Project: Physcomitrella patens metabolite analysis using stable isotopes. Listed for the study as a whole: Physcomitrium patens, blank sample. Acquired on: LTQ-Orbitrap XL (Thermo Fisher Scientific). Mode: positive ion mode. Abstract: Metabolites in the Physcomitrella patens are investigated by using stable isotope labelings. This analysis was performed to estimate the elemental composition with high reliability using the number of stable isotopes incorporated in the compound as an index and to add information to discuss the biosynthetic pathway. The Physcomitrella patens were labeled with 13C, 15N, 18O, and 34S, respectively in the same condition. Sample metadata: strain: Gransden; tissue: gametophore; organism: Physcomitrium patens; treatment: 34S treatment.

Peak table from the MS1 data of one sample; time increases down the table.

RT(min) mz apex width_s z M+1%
18.10 433.098 1.9e5 14 1 20
18.10 450.124 1.5e5 14 1 24
18.13 294.101 8.2e5 10 1 11
18.13 362.145 2.3e5 10 - -
18.13 670.318 1.5e5 14 1 36
18.13 397.528 1.4e5 12 3 65
18.17 464.166 3.7e5 14 1 28
18.17 395.097 3.4e5 18 1 18
18.17 495.113 2.7e5 16 1 26
18.17 557.293 2.5e5 10 1 25
18.17 494.177 1.9e5 12 1 22
18.17 377.641 1.8e5 12 2 40
18.17 378.639 1.6e5 10 2 35
18.17 539.283 1.5e5 10 - -
18.17 458.192 1.5e5 10 1 30
18.17 195.065 1.3e5 10 - -
18.17 165.048 1.3e5 8 - -
18.20 387.092 8.5e5 14 1 20
18.20 404.119 2.6e5 14 1 18
18.20 231.050 2.1e5 19 1 11
18.20 351.071 1.7e5 14 - -
18.20 223.660 1.6e5 10 - -
18.20 249.061 1.6e5 22 1 11
18.20 394.644 1.3e5 38 - -
18.20 369.082 1.2e5 14 - -
18.23 349.149 9.2e5 12 1 15
18.23 384.187 4.6e5 10 1 17
18.26 360.129 9.0e5 11 1 17
18.26 181.050 3.9e5 13 1 7
18.26 398.166 2.3e5 24 1 17
18.26 343.102 1.6e5 11 1 18
18.26 281.066 1.5e5 27 - -
18.29 376.223 3.8e5 12 1 24
18.29 333.156 1.3e5 7 - -
18.32 637.224 4.1e5 7 1 31
18.32 408.177 3.8e5 10 1 20
18.32 290.160 2.4e5 8 1 11
18.32 381.139 1.8e5 26 - -
18.35 204.144 6.3e5 8 2 25
18.35 746.334 3.7e5 8 1 26
